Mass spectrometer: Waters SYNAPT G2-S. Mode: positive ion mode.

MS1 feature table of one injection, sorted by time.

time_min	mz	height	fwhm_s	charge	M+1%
0.63	234.1326	1.2e3	21	-	-
0.71	171.1488	2.7e3	25	-	-
0.86	156.1014	2.6e3	21	-	-
0.86	186.1116	2.0e3	30	-	-
0.92	216.1223	2.6e3	26	-	-
0.92	347.1535	2.6e3	16	-	-
0.92	165.1019	2.5e3	33	-	-
0.92	214.1067	2.2e3	38	-	-
1.00	223.1068	2.6e3	29	-	-
1.00	201.1228	2.5e3	26	-	-
1.00	288.1060	2.3e3	26	-	-
1.00	300.1168	2.0e3	16	-	-
1.00	245.1121	1.9e3	34	-	-
1.00	241.0799	1.7e3	21	-	-
1.00	303.0680	1.6e3	38	-	-
1.00	241.0299	1.6e3	30	-	-
1.00	230.0449	1.4e3	33	-	-
1.00	521.1064	1.2e3	26	-	-
1.07	185.0416	2.3e3	34	-	-
1.07	167.0311	1.9e3	29	-	-
1.07	228.1342	1.6e3	29	-	-
1.07	347.0923	1.5e3	55	-	-
1.07	241.1174	1.4e3	30	-	-
1.13	219.1332	2.7e3	34	-	-
1.13	314.0661	1.9e3	21	-	-
1.13	345.2219	1.4e3	21	-	-
1.21	267.0937	2.8e3	38	-	-
1.21	164.0358	1.9e3	34	-	-
1.21	302.1316	1.6e3	21	-	-
1.27	176.0908	2.2e3	21	-	-
1.27	183.0759	1.6e3	38	-	-
1.27	271.0756	9.9e2	17	-	-
1.35	357.1748	1.4e3	25	-	-
1.41	273.0923	2.5e3	24	-	-
1.41	212.1273	2.2e3	25	-	-
1.41	158.9120	1.7e3	29	-	-
1.41	174.8858	1.6e3	25	-	-
1.41	527.1554	1.5e3	17	-	-
1.49	294.1059	2.4e3	29	-	-
1.49	618.2556	2.3e3	16	-	-
1.49	229.0311	1.8e3	24	-	-
1.49	141.0658	1.8e3	21	-	-
1.49	600.2467	1.4e3	16	-	-
1.49	278.8601	1.2e3	17	-	-
1.55	261.0871	2.3e3	38	-	-
1.55	233.0911	2.0e3	24	-	-
1.61	137.1071	2.6e3	17	-	-
2.56	325.1239	2.7e3	39	-	-
2.62	222.1110	2.5e3	47	-	-
2.77	421.1443	2.3e3	30	-	-
2.77	276.1223	1.9e3	34	-	-
2.77	367.1332	1.6e3	25	-	-
2.85	322.1298	1.7e3	25	-	-
2.91	339.1390	2.2e3	38	-	-
3.00	339.1756	2.8e3	51	-	-
3.00	118.0862	2.7e3	177	-	-
3.00	221.1526	2.6e3	42	-	-
3.06	279.0916	1.9e3	118	-	-
3.12	385.2173	2.3e3	33	-	-
3.20	257.0696	1.9e3	21	-	-
3.26	341.1358	2.2e3	56	-	-
3.35	357.0019	2.5e3	30	-	-
3.35	293.1704	2.4e3	26	-	-
3.41	342.1337	2.7e3	26	-	-
3.41	268.1524	2.6e3	43	-	-
3.41	357.1320	1.8e3	101	-	-
3.49	160.0754	2.2e3	26	-	-
3.55	365.1918	1.8e3	71	-	-
3.55	145.0281	1.3e3	21	-	-
3.61	233.1161	2.6e3	110	-	-
3.69	221.1149	2.7e3	89	-	-
3.69	370.2214	2.1e3	50	-	-
3.69	229.1402	2.1e3	17	-	-
3.69	109.0650	2.1e3	47	-	-
3.76	178.0857	1.7e3	17	-	-
3.84	181.1215	2.8e3	38	-	-
3.90	203.1419	1.2e3	29	-	-
3.90	217.1035	1.0e3	91	-	-
3.90	129.0692	9.8e2	79	-	-
3.98	174.0576	1.4e3	26	-	-
3.98	407.2012	1.0e3	62	-	-
4.04	335.1452	2.7e3	101	-	-
4.04	180.1020	1.6e3	26	-	-
4.10	397.1444	2.4e3	38	-	-
4.10	305.1350	2.3e3	102	-	-
4.10	289.1029	1.3e3	76	-	-
4.18	273.1095	2.4e3	29	-	-
4.18	359.1490	2.3e3	29	-	-
4.18	363.1766	1.2e3	67	-	-
4.24	289.1401	2.3e3	29	-	-
4.24	353.1545	1.8e3	67	-	-
4.24	303.1571	1.6e3	21	-	-
4.24	391.1711	1.5e3	21	-	-
4.24	411.2320	9.9e2	62	-	-
4.24	351.1383	9.6e2	29	-	-
4.33	123.0440	2.6e3	29	-	-
4.33	341.1374	1.3e3	17	-	-
4.33	277.1044	1.2e3	50	-	-
4.39	319.1496	2.0e3	126	-	-
4.39	381.1857	1.1e3	58	-	-
4.53	293.1704	1.1e3	41	-	-
4.59	258.1690	2.0e3	29	-	-
4.59	467.1863	1.9e3	80	-	-
4.59	136.9216	1.1e3	45	-	-
4.67	264.1227	2.3e3	62	-	-
4.67	371.1290	1.8e3	29	-	-
4.67	361.0039	1.8e3	21	-	-
4.67	343.1520	1.0e3	38	-	-
4.73	383.2011	1.9e3	21	-	-
4.73	235.1670	1.4e3	46	-	-
4.81	772.9695	1.9e3	13	-	-
4.81	315.0215	1.6e3	25	-	-
4.87	417.1522	2.3e3	50	-	-
4.87	123.1170	1.7e3	29	-	-
4.87	423.1390	1.6e3	16	-	-
4.96	279.1557	2.7e3	25	-	-
4.96	195.9114	1.9e3	55	-	-
4.96	394.9788	1.5e3	38	-	-
4.96	287.1226	1.3e3	25	-	-
4.96	100.9570	1.1e3	96	-	-
4.96	112.9562	7.4e2	34	-	-
5.02	439.2260	1.6e3	16	-	-
5.08	175.1479	2.6e3	16	-	-
5.08	126.9714	9.5e2	21	-	-
5.22	455.2217	1.8e3	75	-	-
5.22	189.1270	1.1e3	25	-	-
5.30	137.9873	2.8e3	96	-	-
6.29	840.0181	2.1e3	18	-	-
6.50	363.1763	2.2e3	34	-	-
6.50	139.1113	1.9e3	25	-	-
6.50	827.3094	1.8e3	39	-	-
6.57	397.2527	2.7e3	21	-	-
6.57	435.1956	2.2e3	26	-	-
6.57	841.4241	1.9e3	39	-	-
6.57	345.1653	1.9e3	51	-	-
6.57	118.0646	1.8e3	67	-	-
6.57	161.0958	1.0e3	42	-	-
6.65	128.0621	2.6e3	72	-	-
6.65	191.1422	2.6e3	63	-	-
6.65	291.1549	2.4e3	55	-	-
6.65	187.1474	2.4e3	34	-	-
6.65	297.1659	2.3e3	21	-	-
6.65	247.1679	2.1e3	42	-	-
6.65	129.0686	1.6e3	21	-	-
6.65	201.1629	1.3e3	59	-	-
6.65	389.1904	1.2e3	85	-	-
6.71	321.1654	2.7e3	63	-	-
6.71	189.1630	1.5e3	56	-	-
6.79	277.1767	1.9e3	25	-	-
6.79	113.9637	1.8e3	85	-	-
6.79	417.2216	1.7e3	30	-	-
6.79	350.1991	1.1e3	26	-	-
6.86	393.2214	1.7e3	55	-	-
6.86	810.7524	1.3e3	33	-	-
6.94	379.2433	1.6e3	81	-	-
7.00	373.1975	2.2e3	38	-	-
7.00	359.1824	1.2e3	63	-	-
7.06	265.1771	2.3e3	38	-	-
7.15	840.6958	1.5e3	16	-	-
7.15	317.1723	9.5e2	64	-	-
7.21	209.1522	1.6e3	60	-	-
7.29	295.2249	1.9e3	21	-	-
7.29	291.1939	1.6e3	73	-	-
7.35	331.1867	2.5e3	54	-	-
7.35	181.0852	1.6e3	17	-	-
7.35	273.1445	1.2e3	25	-	-
7.43	187.1472	1.5e3	16	-	-
7.43	171.1174	1.5e3	89	-	-
7.43	185.1321	1.3e3	33	-	-
7.49	343.1881	1.1e3	16	-	-
7.49	352.2462	1.0e3	33	-	-
7.56	319.1871	2.3e3	71	-	-
7.56	177.1640	2.3e3	21	-	-
7.56	423.3234	1.6e3	26	-	-
7.56	748.3656	9.4e2	24	-	-
7.56	297.1431	7.7e2	79	-	-
7.64	306.2781	2.2e3	29	-	-
7.64	165.1274	9.7e2	17	-	-
7.64	361.1969	8.5e2	53	-	-
7.64	345.2035	7.8e2	51	-	-
7.70	366.1328	1.1e3	26	-	-
7.70	361.2318	8.8e2	38	-	-
7.78	377.1931	7.8e2	24	-	-
7.78	123.0554	5.4e2	141	-	-
7.84	393.3496	1.3e3	29	-	-
7.92	191.1789	2.8e3	26	-	-
7.92	801.3617	2.0e3	45	1	55
7.92	336.2494	2.0e3	21	-	-
7.92	755.3642	1.1e3	24	-	-
7.98	527.1953	1.7e3	17	-	-
7.98	715.0252	9.0e2	34	-	-
7.98	101.9635	8.8e2	38	-	-
7.98	748.2434	7.9e2	42	-	-
7.98	735.3928	6.2e2	26	-	-
7.98	245.1511	5.6e2	21	-	-
7.98	535.2140	5.3e2	16	-	-
8.04	307.1860	2.8e3	12	-	-
8.04	833.3872	2.3e3	41	-	-
8.04	549.1843	2.2e3	16	-	-
8.04	545.1678	2.0e3	21	1	37
